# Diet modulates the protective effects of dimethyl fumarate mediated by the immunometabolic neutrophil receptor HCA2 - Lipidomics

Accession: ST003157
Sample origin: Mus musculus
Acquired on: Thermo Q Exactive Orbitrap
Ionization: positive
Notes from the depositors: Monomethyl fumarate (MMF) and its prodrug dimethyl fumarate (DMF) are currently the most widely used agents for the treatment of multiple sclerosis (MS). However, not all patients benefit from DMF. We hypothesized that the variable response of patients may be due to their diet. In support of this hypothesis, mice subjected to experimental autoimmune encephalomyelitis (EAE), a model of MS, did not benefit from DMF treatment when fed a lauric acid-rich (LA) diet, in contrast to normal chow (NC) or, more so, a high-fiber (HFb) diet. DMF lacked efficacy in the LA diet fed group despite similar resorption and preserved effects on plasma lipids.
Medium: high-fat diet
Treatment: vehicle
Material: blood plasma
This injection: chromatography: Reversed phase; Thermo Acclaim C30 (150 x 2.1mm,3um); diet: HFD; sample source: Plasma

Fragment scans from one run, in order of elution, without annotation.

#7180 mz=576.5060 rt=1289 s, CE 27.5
52.022 (38) 57.070 (100) 77.896 (45) 81.070 (72) 83.086 (59)
86.955 (50) 91.954 (63) 95.086 (95) 141.884 (53) 576.509 (84)

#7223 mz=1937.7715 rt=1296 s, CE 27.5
135.117 (7) 147.117 (10) 149.133 (4) 161.133 (10) 175.149 (5)
189.164 (4) 243.212 (6) 369.353 (100) 370.356 (16)

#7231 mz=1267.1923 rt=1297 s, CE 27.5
91.948 (100) 91.955 (90) 159.998 (18) 369.353 (55) 370.356 (52)
371.360 (46) 424.425 (19)

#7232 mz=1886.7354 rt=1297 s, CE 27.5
152.780 (10) 161.132 (11) 171.169 (11) 182.142 (9) 189.164 (9)
193.127 (10) 220.876 (11) 277.718 (11) 369.352 (100) 559.413 (16)
672.700 (14) 831.902 (15)

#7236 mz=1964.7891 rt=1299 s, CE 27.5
135.117 (6) 147.117 (10) 149.133 (4) 161.133 (11) 175.149 (6)
233.227 (4) 243.211 (6) 369.353 (100) 370.356 (13)

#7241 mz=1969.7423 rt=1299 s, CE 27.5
303.230 (32) 369.352 (13) 370.356 (7) 671.576 (100) 672.579 (25)

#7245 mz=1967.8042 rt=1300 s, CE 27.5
135.117 (10) 147.117 (13) 149.133 (6) 161.133 (13) 175.149 (8)
189.164 (5) 203.180 (5) 243.211 (8) 259.244 (5) 287.275 (5)
369.353 (100) 370.356 (54) 371.360 (14) 383.367 (7)

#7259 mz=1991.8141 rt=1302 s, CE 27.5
147.116 (13) 161.133 (15) 175.149 (10) 203.179 (7) 215.179 (6)
243.212 (9) 257.226 (6) 287.274 (8) 369.352 (100) 370.356 (16)
383.369 (7) 397.386 (18) 780.921 (7) 1376.793 (6)

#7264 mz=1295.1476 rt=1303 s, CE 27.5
91.948 (28) 91.953 (42) 133.889 (18) 303.231 (84) 653.493 (20)
671.578 (90) 672.581 (100) 869.004 (22) 1029.656 (21)

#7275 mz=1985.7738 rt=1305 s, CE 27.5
303.231 (56) 304.233 (13) 398.390 (7) 671.577 (100) 672.583 (37)
673.589 (23) 685.595 (28) 686.602 (11) 699.607 (58) 700.607 (11)
1177.537 (9) 1351.335 (9) 1523.175 (9) 1551.150 (9)

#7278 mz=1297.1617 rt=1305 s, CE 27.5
91.948 (37) 91.954 (100) 184.074 (17) 299.857 (15) 303.230 (37)
342.792 (16) 671.573 (19) 672.575 (29) 674.585 (26) 685.588 (46)
991.134 (19)

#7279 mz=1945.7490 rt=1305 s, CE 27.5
141.999 (10) 184.835 (11) 197.874 (11) 201.932 (12) 303.230 (63)
304.233 (13) 323.998 (13) 383.960 (13) 671.578 (100) 672.578 (67)
673.588 (61) 685.599 (26) 699.606 (26) 832.974 (16)
